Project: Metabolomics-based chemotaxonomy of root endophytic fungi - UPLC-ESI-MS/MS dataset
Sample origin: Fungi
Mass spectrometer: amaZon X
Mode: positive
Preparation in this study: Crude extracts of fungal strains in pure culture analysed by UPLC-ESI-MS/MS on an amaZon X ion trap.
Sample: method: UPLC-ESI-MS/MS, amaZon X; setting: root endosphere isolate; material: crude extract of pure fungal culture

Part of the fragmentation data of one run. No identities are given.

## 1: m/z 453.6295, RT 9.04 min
m/z:
175.1863; 187.1292; 188.1060; 197.1165; 212.1444; 213.1216; 226.1280; 227.1045; 355.2022; 356.1656; 434.1623; 435.2822; 436.2071; 437.2295
int:
0.250; 0.652; 0.134; 0.153; 0.310; 0.138; 0.146; 0.280; 1.000; 0.211; 0.143; 0.769; 0.347; 0.312

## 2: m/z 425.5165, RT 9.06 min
m/z:
249.1627; 267.1087; 283.1946; 285.1997; 301.3129; 323.1820; 379.2334; 380.2880; 389.2934; 390.3036; 406.3118; 407.2776; 408.2645; 409.2613
int:
0.131; 0.110; 0.084; 0.144; 0.071; 0.085; 0.087; 0.074; 0.252; 0.130; 0.387; 1.000; 0.434; 0.096

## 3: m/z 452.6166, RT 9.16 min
m/z:
175.1155; 311.2419; 312.2479; 434.2308
int:
0.103; 1.000; 0.208; 0.076

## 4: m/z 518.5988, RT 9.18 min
m/z:
184.0619; 457.2293; 458.3086; 500.2766; 501.2682; 502.3460
int:
0.315; 0.106; 0.041; 1.000; 0.268; 0.051

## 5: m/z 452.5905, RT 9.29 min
m/z:
175.1344; 311.2336; 312.2688; 405.1021; 434.1978; 435.2912
int:
0.082; 1.000; 0.213; 0.085; 0.196; 0.102

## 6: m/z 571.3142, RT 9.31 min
m/z:
267.1491; 307.1922; 321.1781; 371.2733; 390.2185; 391.2972; 392.2035; 525.0908; 526.0961; 536.3602; 552.3757; 553.3168; 554.3030; 555.3517
int:
0.535; 0.255; 0.809; 0.250; 0.266; 0.678; 0.262; 0.207; 0.263; 0.217; 0.473; 1.000; 0.553; 0.349

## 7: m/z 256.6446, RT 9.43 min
m/z:
150.0218; 153.0838; 175.1878; 185.1155; 199.2162; 209.0529; 211.8968; 213.0938; 214.0809; 219.0695; 228.1346; 229.2112; 237.1398; 238.0223
int:
0.490; 0.377; 0.246; 0.279; 0.492; 0.291; 0.530; 0.576; 0.209; 0.370; 0.567; 0.221; 1.000; 0.683

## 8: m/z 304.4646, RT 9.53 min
m/z:
212.1927; 213.1933; 284.2617; 285.2751; 286.3041
int:
1.000; 0.118; 0.581; 0.264; 0.048

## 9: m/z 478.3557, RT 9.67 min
m/z:
337.2831; 338.3077; 458.2744; 459.2543; 460.2050; 461.1874
int:
1.000; 0.195; 0.079; 0.160; 0.865; 0.238

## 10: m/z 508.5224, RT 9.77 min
m/z:
184.0258; 198.0631; 489.2681; 490.3291; 491.2979; 492.2631
int:
1.000; 0.085; 0.049; 0.910; 0.279; 0.099

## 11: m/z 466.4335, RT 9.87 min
m/z:
325.2775; 326.2772; 448.2498; 449.2610
int:
1.000; 0.260; 0.431; 0.131

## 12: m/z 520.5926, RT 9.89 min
m/z:
176.9878; 184.0780; 266.1059; 312.1647; 445.1023; 448.3866; 459.0911; 461.1210; 483.1936; 501.2459; 502.3045; 503.2804; 504.2480; 509.7988
int:
0.052; 0.355; 0.057; 0.040; 0.053; 0.206; 0.087; 0.159; 0.041; 0.103; 1.000; 0.358; 0.109; 0.072

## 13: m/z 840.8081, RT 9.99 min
m/z:
277.1843; 309.1183; 321.2289; 353.1623; 397.2008; 711.3307; 735.3953; 779.3948; 823.4371; 824.3706
int:
0.185; 0.042; 0.048; 0.082; 0.048; 0.058; 0.042; 0.042; 1.000; 0.354

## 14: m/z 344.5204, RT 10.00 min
m/z:
120.1493; 121.0614; 144.0531; 163.0582; 164.0529; 186.1658; 211.2213; 227.0218; 240.2766; 300.2974; 301.3547; 327.1324
int:
1.000; 0.046; 0.080; 0.122; 0.068; 0.042; 0.044; 0.056; 0.099; 0.669; 0.152; 0.082

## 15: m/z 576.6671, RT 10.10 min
m/z:
277.2162; 447.2174; 559.2714; 560.2413
int:
0.116; 0.148; 1.000; 0.303

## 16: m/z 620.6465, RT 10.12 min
m/z:
191.0532; 221.0374; 277.1620; 321.1503; 491.2015; 492.2317; 514.2553; 515.2113; 603.2882; 604.2653; 605.3059
int:
0.042; 0.052; 0.132; 0.074; 0.105; 0.070; 0.045; 0.041; 1.000; 0.237; 0.064

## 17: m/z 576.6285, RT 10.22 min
m/z:
277.2026; 321.1493; 405.2020; 447.2203; 455.3301; 461.2567; 492.2043; 515.2344; 557.2953; 558.2010; 558.4567; 559.2910; 560.3127; 561.2712
int:
0.178; 0.046; 0.050; 0.145; 0.087; 0.061; 0.067; 0.051; 0.042; 0.046; 0.052; 1.000; 0.243; 0.040

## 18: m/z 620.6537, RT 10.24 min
m/z:
221.1417; 265.1125; 277.1755; 321.2491; 485.2549; 491.2014; 499.3873; 516.3320; 573.1034; 575.1178; 576.1829; 602.2681; 603.2641; 604.3143
int:
0.053; 0.060; 0.089; 0.105; 0.078; 0.095; 0.141; 0.055; 0.088; 0.167; 0.120; 0.114; 1.000; 0.206

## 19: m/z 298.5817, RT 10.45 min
m/z:
153.0218; 180.0747; 221.1841; 229.2745; 234.1155; 269.2096; 278.2828; 279.1839; 279.7923; 280.1234; 281.2042; 282.0828; 282.9971; 287.1780
int:
0.096; 0.281; 0.100; 0.101; 0.143; 0.096; 0.136; 0.493; 0.110; 1.000; 0.269; 0.211; 0.118; 0.225

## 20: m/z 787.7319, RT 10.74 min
m/z:
347.2025; 367.1611; 442.3333; 443.2906; 500.3524; 501.3811; 527.3630; 528.2920; 549.2385; 550.2610; 585.3315; 586.3107; 613.3181; 670.4448
int:
0.089; 0.068; 0.087; 0.073; 0.177; 0.073; 0.077; 0.108; 1.000; 0.252; 0.338; 0.101; 0.100; 0.257

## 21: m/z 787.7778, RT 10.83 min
m/z:
415.3202; 500.3677; 501.3618; 527.3577; 528.3070; 549.2429; 550.2391; 585.3591; 586.3824; 613.3553; 631.3640; 670.3899; 671.3816; 716.4094
int:
0.165; 0.335; 0.146; 0.086; 0.156; 1.000; 0.290; 0.540; 0.233; 0.153; 0.090; 0.259; 0.100; 0.083

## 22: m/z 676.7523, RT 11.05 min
m/z:
421.3255; 422.2233; 506.2944; 507.3647; 591.3000; 592.2801; 659.3303
int:
0.049; 0.077; 0.222; 0.116; 1.000; 0.240; 0.048

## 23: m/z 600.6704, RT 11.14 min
m/z:
177.0829; 257.1803; 301.2041; 415.2323; 495.2868; 583.3194; 584.2745
int:
0.045; 0.101; 0.065; 0.128; 0.051; 1.000; 0.161

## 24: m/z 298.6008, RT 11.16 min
m/z:
137.0822; 161.2087; 180.0880; 183.2011; 186.0836; 193.0528; 239.0535; 241.0844; 251.0843; 263.1470; 270.2094; 279.1522; 279.7775; 280.0920
int:
0.365; 0.260; 0.190; 0.377; 0.244; 0.202; 0.150; 0.188; 0.247; 0.420; 0.247; 0.818; 0.228; 1.000

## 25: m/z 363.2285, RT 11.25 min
m/z:
133.1120; 151.0643; 177.0681; 195.1029; 196.0844; 257.1211; 269.3166; 275.1464; 319.2233
int:
0.355; 0.096; 0.368; 1.000; 0.040; 0.142; 0.226; 0.040; 0.096

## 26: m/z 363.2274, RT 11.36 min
m/z:
122.0838; 133.0936; 172.0219; 177.0807; 195.0763; 199.8968; 257.1512; 269.2789; 307.0844; 318.2552; 319.1068; 319.3320; 326.3669; 344.0820
int:
0.080; 0.479; 0.059; 0.233; 1.000; 0.050; 0.194; 0.622; 0.055; 0.088; 0.125; 0.051; 0.054; 0.122

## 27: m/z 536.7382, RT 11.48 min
m/z:
221.0936; 271.2144; 428.2664; 436.7505; 437.2219; 527.7975; 528.2438; 528.8527
int:
0.047; 0.042; 0.085; 0.172; 0.076; 1.000; 0.484; 0.065

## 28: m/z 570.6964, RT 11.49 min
m/z:
221.1230; 315.2433; 371.1778; 372.2214; 553.3349; 554.2804
int:
0.061; 0.050; 0.328; 0.053; 1.000; 0.292

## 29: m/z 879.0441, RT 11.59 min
m/z:
265.0180; 271.0955; 309.1183; 311.1933; 315.0482; 315.2609; 353.1350; 679.3225; 680.3446; 817.3928; 861.4826; 862.3714; 862.6431
int:
0.068; 0.062; 0.078; 0.041; 0.066; 0.059; 0.093; 0.132; 0.057; 0.041; 1.000; 0.266; 0.095

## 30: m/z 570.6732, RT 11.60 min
m/z:
271.2245; 371.2015; 372.1757; 553.3244; 554.3620
int:
0.056; 0.459; 0.074; 1.000; 0.253
